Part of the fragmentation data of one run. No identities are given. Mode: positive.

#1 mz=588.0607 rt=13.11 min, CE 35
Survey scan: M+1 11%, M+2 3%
#Mass	norm. int.
276.905	11
306.948	21
367.118	26
391.094	16
396.978	30
408.995	59
427.003	100
543.963	22
545.067	38
571.096	14

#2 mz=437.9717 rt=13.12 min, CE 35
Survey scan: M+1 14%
#Mass	norm. int.
393.987	100

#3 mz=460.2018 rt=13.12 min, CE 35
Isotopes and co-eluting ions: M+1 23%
#Mass	norm. int.
259.055	8
280.173	23
286.210	67
288.970	19
297.940	58
324.849	43
341.197	14
342.884	16
359.231	88
442.144	100

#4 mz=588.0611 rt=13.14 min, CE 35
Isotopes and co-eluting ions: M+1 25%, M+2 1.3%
#Mass	norm. int.
306.970	15
336.989	11
366.993	23
397.021	18
409.034	55
425.844	20
426.979	100
544.077	54
545.160	16
571.111	12

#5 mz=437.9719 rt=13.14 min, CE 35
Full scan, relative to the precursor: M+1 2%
#Mass	norm. int.
393.965	100

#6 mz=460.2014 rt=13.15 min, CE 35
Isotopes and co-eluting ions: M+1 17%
#Mass	norm. int.
162.929	14
279.876	64
286.235	30
288.930	26
297.284	13
297.940	100
324.941	51
359.229	77
414.190	15
442.119	87

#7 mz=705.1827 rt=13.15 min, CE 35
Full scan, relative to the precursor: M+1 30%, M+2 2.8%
#Mass	norm. int.
543.263	100

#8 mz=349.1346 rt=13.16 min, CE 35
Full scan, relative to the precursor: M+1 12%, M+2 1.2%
#Mass	norm. int.
175.076	100
176.123	21

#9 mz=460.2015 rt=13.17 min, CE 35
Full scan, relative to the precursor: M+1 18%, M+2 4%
#Mass	norm. int.
258.936	14
279.876	39
286.107	12
289.028	16
297.932	100
324.754	54
342.843	13
359.276	12
442.206	26
451.206	16

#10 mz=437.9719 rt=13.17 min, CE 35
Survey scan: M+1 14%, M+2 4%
#Mass	norm. int.
393.982	100

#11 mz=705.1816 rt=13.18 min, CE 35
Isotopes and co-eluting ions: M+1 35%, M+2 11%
#Mass	norm. int.
543.309	100

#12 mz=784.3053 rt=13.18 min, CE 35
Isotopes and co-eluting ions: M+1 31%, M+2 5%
#Mass	norm. int.
324.941	97
342.866	7
450.985	6
486.208	14
486.918	100
504.814	58
505.465	6
613.199	7
622.225	41
763.364	5

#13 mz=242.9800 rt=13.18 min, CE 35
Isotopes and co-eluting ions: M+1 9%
#Mass	norm. int.
201.858	100
219.798	9

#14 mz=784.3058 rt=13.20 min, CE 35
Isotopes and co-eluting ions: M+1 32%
#Mass	norm. int.
307.044	4
324.264	17
324.969	75
342.986	23
450.668	11
486.366	20
486.991	100
504.772	43
622.088	38
693.541	4

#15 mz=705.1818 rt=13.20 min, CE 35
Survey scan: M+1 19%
#Mass	norm. int.
543.193	100

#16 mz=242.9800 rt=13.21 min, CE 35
#Mass	norm. int.
201.872	100
219.823	10

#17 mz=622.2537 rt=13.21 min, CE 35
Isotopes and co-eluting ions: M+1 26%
#Mass	norm. int.
288.880	9
307.019	9
324.803	100
342.807	60
451.022	13
459.678	15
460.310	19
525.498	11
582.394	11
603.972	21

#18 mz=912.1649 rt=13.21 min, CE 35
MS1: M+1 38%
#Mass	norm. int.
388.466	100
674.268	27
724.205	30
749.632	75
875.474	95
893.980	58

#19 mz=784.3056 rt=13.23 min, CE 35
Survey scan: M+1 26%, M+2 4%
#Mass	norm. int.
324.286	21
324.911	62
342.778	15
486.813	100
504.703	79
592.225	3
622.210	22

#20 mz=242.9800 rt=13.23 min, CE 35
#Mass	norm. int.
201.883	100
219.880	7

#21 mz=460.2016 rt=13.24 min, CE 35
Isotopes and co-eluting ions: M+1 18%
#Mass	norm. int.
269.025	17
297.869	29
319.133	21
324.833	13
363.028	13
420.010	16
438.819	100
442.084	15
443.209	19
452.098	19

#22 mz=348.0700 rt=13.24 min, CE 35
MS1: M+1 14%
#Mass	norm. int.
119.004	4
136.032	100
215.032	6
268.023	6
301.861	5
329.294	9
330.217	39

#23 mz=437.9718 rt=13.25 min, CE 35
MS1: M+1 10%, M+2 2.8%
#Mass	norm. int.
305.028	5
333.091	5
376.966	3
394.009	96
395.025	62
403.066	9
421.002	100

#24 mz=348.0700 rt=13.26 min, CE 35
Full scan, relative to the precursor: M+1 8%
#Mass	norm. int.
119.050	7
135.982	100
201.156	3
268.145	6
302.042	5
330.217	32

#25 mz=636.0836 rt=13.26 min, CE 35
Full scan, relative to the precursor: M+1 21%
#Mass	norm. int.
227.077	32
312.203	19
330.190	100
410.073	93
524.099	69
539.818	4
589.991	4
618.287	22

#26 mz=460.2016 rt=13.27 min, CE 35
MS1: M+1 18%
#Mass	norm. int.
279.954	10
297.800	13
298.866	7
319.118	8
364.926	10
417.419	7
437.959	10
438.747	100
443.007	21
451.907	14

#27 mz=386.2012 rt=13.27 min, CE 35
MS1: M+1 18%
#Mass	norm. int.
117.990	75
174.064	26
250.946	57
257.020	27
302.365	30
304.668	25
340.943	52
342.030	53
365.241	100
368.194	33

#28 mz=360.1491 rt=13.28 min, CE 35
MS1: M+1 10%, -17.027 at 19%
#Mass	norm. int.
162.972	6
258.898	13
276.859	7
288.900	9
291.939	8
293.364	5
324.808	100
342.739	69
350.347	6
352.167	10

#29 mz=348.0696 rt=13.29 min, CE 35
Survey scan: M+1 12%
#Mass	norm. int.
118.997	7
136.041	100
200.945	3
215.085	6
219.199	6
268.111	7
301.738	7
303.974	3
329.016	7
330.152	32

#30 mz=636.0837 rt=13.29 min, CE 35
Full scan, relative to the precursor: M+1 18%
#Mass	norm. int.
227.161	14
312.172	11
330.126	82
410.183	100
524.223	61
538.654	6
577.116	6
586.092	14
592.050	8
618.271	19

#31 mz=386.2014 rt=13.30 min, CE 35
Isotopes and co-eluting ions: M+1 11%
#Mass	norm. int.
118.009	100
251.204	19
257.208	16
268.771	16
302.283	12
341.868	14
345.006	22
365.134	53
368.174	19
373.985	23

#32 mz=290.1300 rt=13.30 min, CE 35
#Mass	norm. int.
142.956	8
160.974	100
200.958	8
272.195	17

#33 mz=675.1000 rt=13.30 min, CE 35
#Mass	norm. int.
330.059	5
482.990	7
524.102	100
540.163	34
638.333	6
656.338	13
657.292	4

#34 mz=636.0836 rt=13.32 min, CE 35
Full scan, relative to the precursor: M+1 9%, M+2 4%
#Mass	norm. int.
227.080	30
306.984	5
312.104	24
330.159	99
410.127	100
473.057	6
483.067	11
501.120	10
524.199	59
618.182	31

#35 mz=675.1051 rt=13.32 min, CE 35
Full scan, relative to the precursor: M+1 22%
#Mass	norm. int.
483.009	5
524.089	100
540.186	21
656.305	11

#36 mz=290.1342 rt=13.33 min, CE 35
#Mass	norm. int.
143.028	7
160.992	100
201.131	5
272.113	21

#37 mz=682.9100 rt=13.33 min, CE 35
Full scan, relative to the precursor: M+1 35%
#Mass	norm. int.
446.880	12
474.993	13
492.976	100
586.312	7
637.952	4
638.913	15
665.120	4

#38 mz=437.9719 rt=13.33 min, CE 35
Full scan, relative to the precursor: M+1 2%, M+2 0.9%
#Mass	norm. int.
333.110	6
377.100	4
393.990	42
394.991	62
403.027	10
420.910	100

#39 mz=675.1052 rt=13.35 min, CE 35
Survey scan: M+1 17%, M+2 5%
#Mass	norm. int.
482.996	11
524.107	100
540.174	8
656.221	7
657.291	4

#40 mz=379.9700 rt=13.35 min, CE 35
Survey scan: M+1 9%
#Mass	norm. int.
335.965	100
362.062	4

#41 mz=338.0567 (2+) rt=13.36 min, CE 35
#Mass	norm. int.
152.008	33
175.143	4
209.090	25
292.133	3
293.942	5
320.246	8
321.157	3
330.238	4
524.187	100

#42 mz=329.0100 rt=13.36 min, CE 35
#Mass	norm. int.
217.013	34
226.928	31
240.091	20
271.175	22
283.010	25
290.989	20
310.146	100
311.091	54
320.052	27
323.046	60

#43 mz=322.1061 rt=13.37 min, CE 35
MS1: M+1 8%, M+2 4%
#Mass	norm. int.
157.974	3
175.992	10
193.003	100
233.011	4
257.189	7
277.907	3
304.140	8
313.019	3

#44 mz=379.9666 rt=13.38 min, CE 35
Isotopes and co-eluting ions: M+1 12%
#Mass	norm. int.
233.143	6
251.027	10
336.042	100
362.136	16

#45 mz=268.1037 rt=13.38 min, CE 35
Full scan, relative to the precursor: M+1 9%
#Mass	norm. int.
135.905	100
250.160	3

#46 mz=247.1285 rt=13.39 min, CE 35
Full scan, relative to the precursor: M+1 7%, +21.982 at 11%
#Mass	norm. int.
147.943	100
201.049	4
228.966	18

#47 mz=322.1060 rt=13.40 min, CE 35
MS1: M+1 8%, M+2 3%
#Mass	norm. int.
158.012	4
176.026	9
193.088	100
233.100	5
304.124	8

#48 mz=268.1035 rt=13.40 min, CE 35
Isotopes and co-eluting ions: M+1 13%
#Mass	norm. int.
135.928	100
250.074	6

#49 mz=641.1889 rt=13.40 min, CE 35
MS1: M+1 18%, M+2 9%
#Mass	norm. int.
383.196	75
494.233	5
512.182	100
623.219	17

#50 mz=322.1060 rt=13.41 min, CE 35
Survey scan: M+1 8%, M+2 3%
#Mass	norm. int.
157.938	4
159.004	3
176.015	10
177.044	10
192.996	80
194.063	100
234.151	4
238.157	4
305.206	10

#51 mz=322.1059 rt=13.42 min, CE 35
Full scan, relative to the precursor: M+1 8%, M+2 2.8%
#Mass	norm. int.
158.015	4
176.089	9
192.978	100
233.009	5
304.125	7

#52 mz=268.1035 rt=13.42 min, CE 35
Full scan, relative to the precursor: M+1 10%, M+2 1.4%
#Mass	norm. int.
135.944	100
250.132	8

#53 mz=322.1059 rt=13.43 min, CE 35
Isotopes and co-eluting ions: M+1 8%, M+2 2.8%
#Mass	norm. int.
176.051	9
177.003	11
193.022	90
193.995	100
234.107	6
238.132	3
305.135	12

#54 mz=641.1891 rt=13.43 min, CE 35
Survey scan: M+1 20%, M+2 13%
#Mass	norm. int.
383.143	77
494.141	6
512.147	100
623.248	22

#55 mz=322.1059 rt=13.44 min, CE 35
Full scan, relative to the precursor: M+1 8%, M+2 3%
#Mass	norm. int.
157.944	5
158.933	5
176.067	11
177.036	9
193.008	100
193.991	98
233.023	3
234.058	7
305.093	15

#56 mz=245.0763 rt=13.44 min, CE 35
#Mass	norm. int.
112.906	82
116.012	3
134.032	11
199.046	12
227.099	100

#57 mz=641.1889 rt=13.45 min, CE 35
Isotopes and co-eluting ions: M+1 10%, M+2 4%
#Mass	norm. int.
383.153	60
423.175	4
494.169	8
512.252	100
552.229	3
623.289	13

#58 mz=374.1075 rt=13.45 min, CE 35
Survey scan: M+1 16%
#Mass	norm. int.
126.011	11
181.998	37
212.093	100
244.755	7
288.282	8
338.099	12
352.169	8
356.310	46
357.292	12
364.702	8

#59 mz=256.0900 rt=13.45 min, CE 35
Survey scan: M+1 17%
#Mass	norm. int.
196.039	100
210.063	60
238.092	8

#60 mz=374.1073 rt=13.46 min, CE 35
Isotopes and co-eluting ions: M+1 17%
#Mass	norm. int.
126.044	30
147.093	7
182.049	12
212.031	100
227.085	11
245.027	7
338.230	8
355.271	19
356.271	34
357.320	15

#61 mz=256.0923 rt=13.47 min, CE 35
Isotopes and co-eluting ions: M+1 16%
#Mass	norm. int.
196.034	100
210.110	56
237.983	7

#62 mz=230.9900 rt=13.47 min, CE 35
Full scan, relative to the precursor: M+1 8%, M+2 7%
#Mass	norm. int.
120.046	6
125.052	5
132.141	3
141.925	18
143.005	23
183.964	9
185.127	35
201.881	4
212.995	100
222.189	7

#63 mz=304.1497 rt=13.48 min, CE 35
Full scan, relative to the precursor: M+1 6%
#Mass	norm. int.
157.025	3
175.033	100
215.086	25
286.131	20

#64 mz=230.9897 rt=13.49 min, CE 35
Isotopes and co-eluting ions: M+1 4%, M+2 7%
#Mass	norm. int.
70.037	5
119.845	4
126.965	4
142.053	30
142.976	18
159.032	9
184.036	9
185.084	45
195.058	5
213.055	100

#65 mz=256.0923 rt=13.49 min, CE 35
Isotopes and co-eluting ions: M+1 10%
#Mass	norm. int.
196.032	100
210.100	69
237.936	9

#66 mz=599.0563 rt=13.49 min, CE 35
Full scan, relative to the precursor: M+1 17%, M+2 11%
#Mass	norm. int.
389.066	8
407.024	100

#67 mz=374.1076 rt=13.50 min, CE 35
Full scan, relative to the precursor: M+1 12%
#Mass	norm. int.
125.942	22
182.069	15
212.131	100
227.017	15
227.931	7
245.068	14
338.067	7
355.078	10
356.066	45
364.937	6

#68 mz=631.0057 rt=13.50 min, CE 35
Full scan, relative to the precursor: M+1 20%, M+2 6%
#Mass	norm. int.
439.127	100
468.337	19
469.315	15
510.324	28
578.571	14
594.869	21
611.632	21
612.538	26
613.344	25
622.893	19

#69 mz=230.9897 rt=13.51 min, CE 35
#Mass	norm. int.
114.986	7
119.894	8
142.120	19
143.057	15
159.043	6
170.969	8
184.150	8
185.096	31
212.075	10
213.001	100

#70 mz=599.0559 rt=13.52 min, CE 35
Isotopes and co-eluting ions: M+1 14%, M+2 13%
#Mass	norm. int.
389.097	6
407.030	100
554.377	3

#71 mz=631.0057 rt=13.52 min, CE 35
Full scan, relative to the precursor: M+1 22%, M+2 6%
#Mass	norm. int.
409.299	26
439.087	100
468.832	36
509.413	20
517.936	26
574.843	23
585.780	35
590.861	21
612.358	27
622.955	31

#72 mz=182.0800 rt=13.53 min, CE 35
#Mass	norm. int.
135.957	18
164.943	100

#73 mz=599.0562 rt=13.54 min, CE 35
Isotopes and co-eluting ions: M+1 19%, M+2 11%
#Mass	norm. int.
389.089	8
407.107	100
554.405	5

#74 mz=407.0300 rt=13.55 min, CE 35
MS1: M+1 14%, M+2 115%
#Mass	norm. int.
215.009	3
301.024	10
345.099	4
371.081	17
389.057	100

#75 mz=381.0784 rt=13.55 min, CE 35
#Mass	norm. int.
193.011	62
200.954	32
219.101	24
234.009	33
251.082	100
252.059	21
337.026	47
362.191	50
363.205	64
371.173	21

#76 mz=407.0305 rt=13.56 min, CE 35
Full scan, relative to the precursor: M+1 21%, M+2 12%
#Mass	norm. int.
300.914	13
344.952	3
370.991	19
389.085	100

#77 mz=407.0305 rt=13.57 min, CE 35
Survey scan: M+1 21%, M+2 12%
#Mass	norm. int.
274.990	3
319.066	13
347.146	8
363.012	6
373.099	7
390.328	12
391.032	100

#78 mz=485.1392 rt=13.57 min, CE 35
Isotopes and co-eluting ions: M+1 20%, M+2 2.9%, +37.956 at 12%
#Mass	norm. int.
146.059	4
305.070	7
323.025	100
466.193	4
467.270	5

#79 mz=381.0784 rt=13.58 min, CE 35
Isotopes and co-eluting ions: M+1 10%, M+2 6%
#Mass	norm. int.
193.132	30
201.033	37
218.770	53
233.079	37
251.241	59
336.356	45
337.129	69
362.133	63
363.084	100
371.408	27

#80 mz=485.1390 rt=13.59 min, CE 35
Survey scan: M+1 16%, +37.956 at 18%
#Mass	norm. int.
304.943	9
323.070	100
467.246	6

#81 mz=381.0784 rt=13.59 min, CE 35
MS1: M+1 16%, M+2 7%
#Mass	norm. int.
193.060	53
200.918	62
219.027	59
233.021	100
234.162	23
251.120	82
337.046	34
362.292	76
363.121	87
371.963	54

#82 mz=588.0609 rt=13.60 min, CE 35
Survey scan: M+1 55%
#Mass	norm. int.
305.991	6
364.132	5
382.025	16
406.976	6
407.933	8
425.117	15
425.941	24
544.067	100
561.189	3
569.119	3

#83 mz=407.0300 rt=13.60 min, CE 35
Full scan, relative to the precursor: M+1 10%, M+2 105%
#Mass	norm. int.
301.083	11
344.893	4
371.038	19
389.085	100

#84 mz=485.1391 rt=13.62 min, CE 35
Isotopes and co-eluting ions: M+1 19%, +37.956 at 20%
#Mass	norm. int.
145.992	8
304.943	11
323.097	100
466.363	4

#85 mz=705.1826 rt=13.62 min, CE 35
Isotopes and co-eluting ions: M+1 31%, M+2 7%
#Mass	norm. int.
543.267	100

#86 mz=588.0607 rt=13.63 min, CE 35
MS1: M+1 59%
#Mass	norm. int.
363.997	5
382.122	10
394.998	4
407.143	12
408.019	8
425.141	14
425.974	24
544.114	100
576.365	4
577.221	4

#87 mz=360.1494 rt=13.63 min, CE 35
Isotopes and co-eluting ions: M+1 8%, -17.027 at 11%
#Mass	norm. int.
198.133	33
231.021	7
280.244	8
288.960	10
296.162	19
316.224	33
324.155	36
324.999	70
342.094	100
343.049	45

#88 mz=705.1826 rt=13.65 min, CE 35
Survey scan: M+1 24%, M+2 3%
#Mass	norm. int.
543.288	100

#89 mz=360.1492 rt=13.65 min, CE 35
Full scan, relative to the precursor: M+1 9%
#Mass	norm. int.
198.112	29
231.120	13
280.070	16
296.191	20
306.919	15
316.222	29
324.265	40
324.918	100
342.059	81
342.944	93

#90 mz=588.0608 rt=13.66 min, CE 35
#Mass	norm. int.
277.038	10
307.020	19
336.764	7
367.056	27
390.975	16
397.009	21
409.111	50
427.024	100
545.069	12
570.970	11

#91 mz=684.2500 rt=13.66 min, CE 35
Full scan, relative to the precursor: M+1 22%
#Mass	norm. int.
431.891	5
448.025	4
486.972	11
491.903	20
504.812	12
602.833	4
639.245	14
639.905	100

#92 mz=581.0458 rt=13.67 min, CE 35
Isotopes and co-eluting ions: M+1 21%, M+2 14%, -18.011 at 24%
#Mass	norm. int.
389.133	6
407.033	100

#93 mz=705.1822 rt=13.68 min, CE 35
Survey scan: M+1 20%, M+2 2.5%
#Mass	norm. int.
543.211	100

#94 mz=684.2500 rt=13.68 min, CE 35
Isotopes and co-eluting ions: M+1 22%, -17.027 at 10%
#Mass	norm. int.
324.796	5
486.803	18
491.840	9
504.971	15
534.112	3
593.457	3
621.068	3
621.860	4
639.869	100
665.594	8

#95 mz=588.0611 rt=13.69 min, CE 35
#Mass	norm. int.
276.958	9
306.992	22
336.924	10
367.033	25
390.873	13
397.010	28
409.021	65
426.286	10
426.977	100
544.041	8

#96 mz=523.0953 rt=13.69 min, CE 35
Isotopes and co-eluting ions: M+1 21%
#Mass	norm. int.
326.071	5
343.078	33
343.930	4
345.127	5
361.149	100
408.314	12
432.003	7
484.506	4
504.102	12
505.209	16

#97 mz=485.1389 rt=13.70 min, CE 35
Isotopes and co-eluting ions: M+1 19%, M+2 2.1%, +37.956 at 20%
#Mass	norm. int.
305.722	10
322.969	28
324.092	100
468.338	4

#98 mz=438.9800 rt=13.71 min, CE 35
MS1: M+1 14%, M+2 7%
#Mass	norm. int.
291.109	4
305.031	4
309.170	3
333.052	7
377.036	4
394.044	43
395.112	23
403.038	11
420.931	100

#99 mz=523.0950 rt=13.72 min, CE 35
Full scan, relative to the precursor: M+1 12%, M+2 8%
#Mass	norm. int.
264.155	6
343.208	26
349.058	14
361.182	100
393.154	7
441.977	6
478.244	5
502.562	5
504.436	8
505.118	34

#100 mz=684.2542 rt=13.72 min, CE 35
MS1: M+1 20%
#Mass	norm. int.
342.421	7
447.798	11
486.421	8
487.050	24
492.039	11
494.072	10
504.761	18
620.845	8
639.810	100
666.456	9

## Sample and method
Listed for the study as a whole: food metagenome, blank sample
Mass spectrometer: LTQ-FT (Thermo Fisher Scientific)
Run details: food: Tofu; organism: food metagenome
Study: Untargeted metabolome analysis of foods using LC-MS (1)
